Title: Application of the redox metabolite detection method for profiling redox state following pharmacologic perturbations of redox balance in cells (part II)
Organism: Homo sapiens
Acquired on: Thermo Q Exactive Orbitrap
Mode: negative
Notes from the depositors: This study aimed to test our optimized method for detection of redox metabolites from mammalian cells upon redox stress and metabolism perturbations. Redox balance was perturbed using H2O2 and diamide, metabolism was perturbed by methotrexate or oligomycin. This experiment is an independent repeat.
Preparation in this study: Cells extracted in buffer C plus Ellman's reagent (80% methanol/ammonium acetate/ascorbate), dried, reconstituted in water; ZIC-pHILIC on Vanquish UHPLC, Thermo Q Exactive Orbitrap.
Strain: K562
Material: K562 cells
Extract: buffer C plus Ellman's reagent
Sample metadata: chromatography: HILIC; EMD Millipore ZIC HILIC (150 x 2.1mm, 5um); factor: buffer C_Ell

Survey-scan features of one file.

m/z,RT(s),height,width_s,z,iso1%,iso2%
147.043,583,5.3e5,13,-,-,-
226.049,583,5.1e5,14,1,13,-
514.138,583,4.8e5,11,1,6,-
351.094,583,4.4e5,11,1,15,-
200.069,583,4.3e5,13,-,-,-
152.060,583,4.3e5,11,-,-,-
871.282,583,4.1e5,9,-,-,-
123.993,583,3.7e5,15,-,-,-
659.233,583,3.4e5,7,1,48,-
445.092,583,3.1e5,6,-,-,-
228.065,583,2.6e5,11,-,-,-
322.078,583,2.2e5,10,-,-,-
842.304,583,1.9e5,9,-,-,-
534.159,583,1.4e5,8,-,-,-
476.165,583,1.2e5,6,-,-,-
245.056,583,9.5e4,6,-,-,-
116.072,583,8.8e4,9,-,-,-
257.982,583,8.5e4,6,-,-,-
315.081,584,4.8e5,9,1,4,-
533.139,584,3.1e5,10,1,34,-
146.052,585,1.0e6,11,-,-,-
156.030,585,9.2e5,13,-,-,-
146.051,585,9.1e5,11,-,-,-
168.028,585,7.5e5,13,-,-,-
112.040,585,5.3e5,13,-,-,-
357.107,585,2.2e5,7,-,-,-
220.033,585,2.2e5,12,-,-,-
357.155,585,1.3e5,9,-,-,-
482.041,585,1.1e5,13,-,-,-
223.029,585,9.7e4,6,-,-,-
537.023,585,9.5e4,6,-,-,-
527.127,585,9.1e4,6,-,-,-
256.237,585,8.2e4,6,-,-,-
356.075,585,8.2e4,11,-,-,-
253.002,585,6.5e4,6,-,-,-
174.033,587,8.2e5,11,-,-,-
131.083,587,6.0e5,13,-,-,-
174.089,587,5.5e5,13,-,-,-
344.061,587,2.3e5,17,-,-,-
168.013,587,1.2e5,60,-,-,-
235.170,587,9.8e4,9,-,-,-
363.070,587,8.1e4,9,-,-,-
226.018,587,7.0e4,6,-,-,-
247.094,587,7.0e4,6,-,-,-
381.543,588,2.7e5,11,-,-,-
343.077,588,9.5e4,6,-,-,-
129.092,589,2.4e5,130,-,-,-
95.980,589,1.0e5,13,-,-,-
307.115,589,8.2e4,9,-,-,-
558.065,589,7.9e4,6,-,-,-
456.088,589,7.1e4,9,-,-,-
335.017,589,7.0e4,6,-,-,-
241.218,589,6.8e4,6,-,-,-
321.001,589,6.8e4,6,-,-,-
343.092,590,1.3e5,11,-,-,-
481.040,591,5.8e5,7,-,-,-
160.062,591,4.5e5,11,-,-,-
869.193,591,4.3e5,11,1,30,-
260.071,591,4.3e5,13,1,24,-
119.035,591,3.0e5,54,-,-,-
87.045,591,2.1e5,189,-,-,-
233.155,591,1.9e5,179,-,-,-
84.009,591,1.7e5,147,-,-,-
277.057,591,1.6e5,17,-,-,-
481.542,591,1.3e5,13,-,-,-
284.054,591,1.3e5,9,-,-,-
406.010,591,1.2e5,10,-,-,-
443.105,591,1.1e5,9,-,-,-
76.238,591,1.1e5,11,-,-,-
487.127,591,1.0e5,12,-,-,-
306.985,591,9.8e4,11,-,-,-
254.078,591,9.0e4,13,-,-,-
396.962,591,9.0e4,13,-,-,-
342.056,591,8.8e4,11,-,-,-
366.068,591,7.6e4,9,-,-,-
392.052,591,7.5e4,6,-,-,-
304.038,591,6.8e4,11,-,-,-
267.072,592,5.8e5,12,1,16,-
375.038,592,5.5e5,13,-,-,-
308.063,592,1.5e5,12,-,-,-
342.557,592,1.3e5,10,2,68,-
502.994,592,1.2e5,13,-,-,-
143.108,593,8.7e5,43,-,-,-
197.057,593,5.8e5,15,-,-,-
255.233,593,4.0e5,351,-,-,-
154.996,593,3.3e5,11,-,-,-
315.097,593,2.9e5,9,-,-,-
80.965,593,2.6e5,21,-,-,-
114.056,593,2.5e5,134,-,-,-
300.049,593,2.4e5,13,-,-,-
179.046,593,2.2e5,9,-,-,-
393.049,593,2.2e5,13,-,-,-
214.084,593,1.8e5,13,-,-,-
708.107,593,1.6e5,13,-,-,-
81.046,593,1.5e5,154,-,-,-
151.994,593,1.4e5,30,-,-,-
264.161,593,1.3e5,10,-,-,-
473.081,593,1.2e5,18,-,-,-
353.054,593,1.2e5,16,-,-,-
628.072,593,1.1e5,11,-,-,-
153.067,593,1.1e5,9,-,-,-
72.993,593,1.1e5,9,-,-,-
175.008,593,1.0e5,11,-,-,-
100.040,593,1.0e5,9,-,-,-
334.126,593,7.8e4,6,-,-,-
97.041,593,7.1e4,13,-,-,-
392.036,593,6.5e4,4,-,-,-
371.066,593,6.3e4,6,-,-,-
323.062,593,6.2e4,19,-,-,-
251.526,594,4.0e5,13,-,-,-
252.021,594,2.3e5,9,-,-,-
541.002,594,7.0e4,13,-,-,-
272.054,595,9.3e5,11,1,10,-
525.037,595,8.8e5,13,1,26,-
412.065,595,5.8e5,11,1,17,-
123.999,595,5.7e5,19,-,-,-
435.079,595,5.4e5,16,-,-,-
226.084,595,4.8e5,13,-,-,-
137.041,595,4.2e5,9,-,-,-
286.051,595,3.0e5,13,-,-,-
108.004,595,3.0e5,21,-,-,-
459.065,595,2.8e5,13,1,10,-
281.249,595,2.7e5,78,-,-,-
105.997,595,2.4e5,13,-,-,-
229.012,595,2.2e5,13,-,-,-
160.008,595,1.9e5,13,-,-,-
199.991,595,1.9e5,37,-,-,-
203.050,595,1.9e5,15,-,-,-
507.049,595,1.7e5,12,-,-,-
374.042,595,1.6e5,10,-,-,-
125.766,595,1.6e5,11,-,-,-
354.073,595,1.6e5,12,-,-,-
205.529,595,1.3e5,11,-,-,-
337.078,595,1.2e5,5,-,-,-
376.042,595,1.0e5,11,-,-,-
287.050,595,1.0e5,6,-,-,-
389.013,595,9.5e4,9,-,-,-
163.062,595,9.3e4,48,-,-,-
508.055,595,9.0e4,11,-,-,-
252.063,595,8.3e4,6,-,-,-
387.067,595,8.1e4,19,-,-,-
223.029,595,8.1e4,29,-,-,-
236.037,595,7.8e4,13,-,-,-
275.013,595,7.5e4,6,-,-,-
76.017,595,7.4e4,11,-,-,-
294.180,595,6.3e4,6,-,-,-
75.009,598,8.1e5,13,-,-,-
675.073,598,5.7e5,10,1,28,12
153.990,598,2.9e5,13,-,-,-
503.105,598,2.3e5,13,-,-,-
343.021,598,1.9e5,6,-,-,-
88.004,598,1.7e5,176,-,-,-
154.994,598,1.5e5,13,-,-,-
210.034,598,1.5e5,9,-,-,-
169.062,598,1.3e5,9,-,-,-
303.012,598,1.3e5,15,-,-,-
504.096,598,1.2e5,9,-,-,-
158.127,598,1.1e5,47,-,-,-
503.115,598,1.0e5,13,-,-,-
341.109,598,9.5e4,12,-,-,-
270.073,598,9.3e4,11,-,-,-
330.045,598,8.7e4,11,-,-,-
320.063,598,8.2e4,6,-,-,-
124.040,598,7.8e4,17,-,-,-
189.004,598,7.4e4,9,-,-,-
502.983,598,7.3e4,6,-,-,-
363.034,599,4.8e5,10,1,20,-
152.989,600,2.7e5,43,-,-,-
304.076,600,1.7e5,13,-,-,-
436.082,600,1.2e5,15,-,-,-
197.996,600,1.2e5,45,-,-,-
319.031,600,8.1e4,11,-,-,-
489.077,600,7.7e4,6,-,-,-
409.009,600,7.0e4,4,-,-,-
249.150,600,6.6e4,17,-,-,-
229.029,600,6.5e4,6,-,-,-
245.039,600,6.3e4,6,-,-,-
527.034,600,6.1e4,13,-,-,-
429.059,602,1.9e5,12,-,-,-
897.162,602,1.7e5,6,-,-,-
466.003,602,1.4e5,10,-,-,-
502.025,602,1.4e5,16,-,-,-
576.162,602,7.0e4,9,-,-,-
166.044,602,6.3e4,11,-,-,-
446.034,603,5.7e5,11,1,21,9
346.056,603,4.4e5,16,-,-,-
487.101,603,1.7e5,10,-,-,-
542.108,603,9.9e4,10,-,-,-
275.041,603,8.3e4,17,-,-,-
290.968,603,7.8e4,12,-,-,-
569.128,603,7.0e4,8,-,-,-
337.056,604,1.0e6,11,1,9,-
112.052,604,6.7e5,9,-,-,-
386.065,604,3.3e5,20,-,-,-
382.043,604,1.7e5,9,-,-,-
161.009,604,1.6e5,56,-,-,-
925.131,604,1.5e5,9,-,-,-
447.992,604,1.5e5,11,1,25,-
122.025,604,1.3e5,19,-,-,-
381.045,604,1.1e5,11,-,-,-
